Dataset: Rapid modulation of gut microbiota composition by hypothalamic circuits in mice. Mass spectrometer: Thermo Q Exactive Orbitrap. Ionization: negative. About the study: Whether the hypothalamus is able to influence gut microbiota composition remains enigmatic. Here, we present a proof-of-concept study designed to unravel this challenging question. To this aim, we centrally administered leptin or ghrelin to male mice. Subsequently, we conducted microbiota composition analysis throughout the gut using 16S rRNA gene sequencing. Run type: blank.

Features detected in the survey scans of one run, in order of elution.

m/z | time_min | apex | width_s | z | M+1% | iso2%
107.0264 | 11.37 | 3.0e4 | 68 | - | - | -
102.9497 | 11.43 | 3.7e4 | 22 | - | - | -
444.9075 | 11.48 | 5.9e4 | 74 | - | - | -
127.0415 | 11.48 | 2.7e4 | 32 | - | - | -
350.9286 | 11.53 | 1.8e4 | 19 | - | - | -
376.9205 | 11.59 | 1.0e5 | 67 | - | - | -
306.9192 | 11.59 | 9.3e4 | 80 | - | - | -
174.9568 | 11.59 | 8.1e4 | 45 | - | - | -
91.0284 | 11.64 | 2.2e5 | 19 | - | - | -
90.9938 | 11.64 | 1.0e5 | 32 | - | - | -
123.0577 | 11.64 | 2.6e4 | 32 | - | - | -
144.0427 | 11.64 | 2.6e4 | 29 | - | - | -
453.9258 | 11.64 | 2.1e4 | 45 | - | - | -
228.9991 | 11.69 | 1.3e5 | 38 | - | - | -
112.9837 | 11.69 | 1.3e5 | 71 | - | - | -
129.0319 | 11.69 | 3.7e4 | 77 | - | - | -
183.0049 | 11.75 | 2.9e4 | 32 | - | - | -
143.9824 | 11.75 | 2.8e4 | 103 | - | - | -
466.8900 | 11.75 | 2.6e4 | 74 | - | - | -
512.8945 | 11.80 | 3.2e4 | 83 | - | - | -
82.0414 | 11.85 | 3.6e4 | 161 | - | - | -
168.9068 | 11.85 | 3.1e4 | 54 | - | - | -
374.9067 | 11.91 | 5.2e4 | 64 | - | - | -
308.9157 | 11.91 | 4.3e4 | 32 | - | - | -
94.0054 | 11.91 | 3.4e4 | 13 | - | - | -
262.9895 | 11.91 | 2.4e4 | 29 | - | - | -
112.9910 | 11.96 | 1.6e5 | 119 | - | - | -
143.0474 | 11.96 | 2.9e4 | 71 | - | - | -
112.0167 | 11.96 | 2.8e4 | 48 | - | - | -
452.9227 | 12.01 | 2.2e5 | 71 | - | - | -
182.9976 | 12.01 | 1.3e5 | 122 | - | - | -
264.9342 | 12.01 | 7.1e4 | 158 | - | - | -
442.8939 | 12.01 | 5.2e4 | 26 | - | - | -
530.8649 | 12.01 | 4.3e4 | 45 | - | - | -
537.8996 | 12.01 | 4.0e4 | 45 | - | - | -
118.0173 | 12.01 | 3.0e4 | 29 | - | - | -
273.0200 | 12.01 | 2.6e4 | 45 | - | - | -
265.9505 | 12.07 | 1.5e5 | 93 | - | - | -
333.9383 | 12.07 | 1.5e5 | 80 | - | - | -
520.9091 | 12.07 | 1.0e5 | 38 | - | - | -
401.9260 | 12.07 | 9.5e4 | 42 | - | - | -
588.8977 | 12.07 | 5.3e4 | 38 | - | - | -
182.9782 | 12.07 | 4.6e4 | 16 | - | - | -
250.9648 | 12.07 | 3.3e4 | 22 | - | - | -
180.8412 | 12.07 | 2.7e4 | 67 | - | - | -
394.8908 | 12.12 | 1.8e5 | 61 | - | - | -
332.9220 | 12.12 | 6.8e4 | 87 | - | - | -
95.0260 | 12.12 | 4.7e4 | 125 | - | - | -
290.9711 | 12.12 | 4.3e4 | 54 | - | - | -
168.0037 | 12.12 | 3.8e4 | 45 | - | - | -
142.8977 | 12.12 | 3.4e4 | 54 | - | - | -
250.9763 | 12.12 | 2.3e4 | 26 | - | - | -
278.9707 | 12.12 | 1.8e4 | 26 | - | - | -
90.9979 | 12.17 | 1.3e5 | 42 | - | - | -
462.8781 | 12.17 | 7.1e4 | 48 | - | - | -
469.9126 | 12.17 | 6.5e4 | 48 | - | - | -
140.0366 | 12.17 | 4.5e4 | 190 | - | - | -
400.9095 | 12.17 | 4.1e4 | 74 | - | - | -
121.0419 | 12.17 | 3.7e4 | 58 | - | - | -
510.8805 | 12.17 | 3.0e4 | 26 | - | - | -
112.9829 | 12.23 | 1.5e5 | 261 | - | - | -
182.9808 | 12.23 | 1.2e5 | 35 | - | - | -
238.9320 | 12.23 | 1.2e5 | 112 | - | - | -
91.0216 | 12.23 | 4.9e4 | 80 | - | - | -
360.9740 | 12.23 | 3.2e4 | 22 | - | - | -
187.9933 | 12.23 | 2.9e4 | 35 | - | - | -
249.9640 | 12.28 | 6.5e4 | 80 | - | - | -
350.9287 | 12.28 | 2.7e4 | 19 | - | - | -
183.0571 | 12.28 | 2.1e4 | 22 | - | - | -
94.0054 | 12.33 | 3.5e4 | 35 | - | - | -
328.9038 | 12.33 | 2.2e4 | 19 | - | - | -
119.0263 | 12.39 | 2.9e4 | 19 | - | - | -
242.9435 | 12.39 | 2.3e4 | 35 | - | - | -
240.9287 | 12.44 | 4.7e4 | 45 | - | - | -
112.0417 | 12.44 | 3.2e4 | 16 | - | - | -
165.0314 | 12.44 | 2.7e4 | 103 | - | - | -
169.0631 | 12.49 | 2.6e4 | 93 | - | - | -
436.8876 | 12.49 | 2.5e4 | 19 | - | - | -
235.9265 | 12.55 | 2.2e5 | 29 | - | - | -
82.9464 | 12.55 | 4.3e4 | 19 | - | - | -
222.9842 | 12.55 | 2.8e4 | 51 | - | - | -
160.8974 | 12.55 | 1.7e4 | 19 | - | - | -
298.9370 | 12.60 | 2.5e4 | 32 | - | - | -
174.9569 | 12.65 | 6.9e4 | 32 | - | - | -
107.9951 | 12.65 | 3.6e4 | 48 | - | - | -
211.9316 | 12.65 | 3.0e4 | 16 | - | - | -
260.9157 | 12.71 | 3.3e4 | 48 | - | - | -
135.0312 | 12.71 | 3.3e4 | 29 | - | - | -
82.0301 | 12.71 | 2.8e4 | 100 | - | - | -
144.9444 | 12.71 | 2.7e4 | 52 | - | - | -
140.9817 | 12.76 | 1.1e5 | 42 | - | - | -
229.9164 | 12.76 | 3.4e4 | 74 | - | - | -
183.0043 | 12.81 | 5.2e4 | 61 | - | - | -
326.9034 | 12.87 | 1.6e5 | 267 | - | - | -
315.9274 | 12.87 | 1.2e5 | 149 | - | - | -
183.0004 | 12.87 | 7.0e4 | 38 | - | - | -
476.8449 | 12.87 | 3.3e4 | 19 | - | - | -
118.9937 | 12.87 | 3.0e4 | 39 | - | - | -
243.0094 | 12.87 | 2.2e4 | 29 | - | - | -
179.9816 | 12.87 | 2.1e4 | 19 | - | - | -
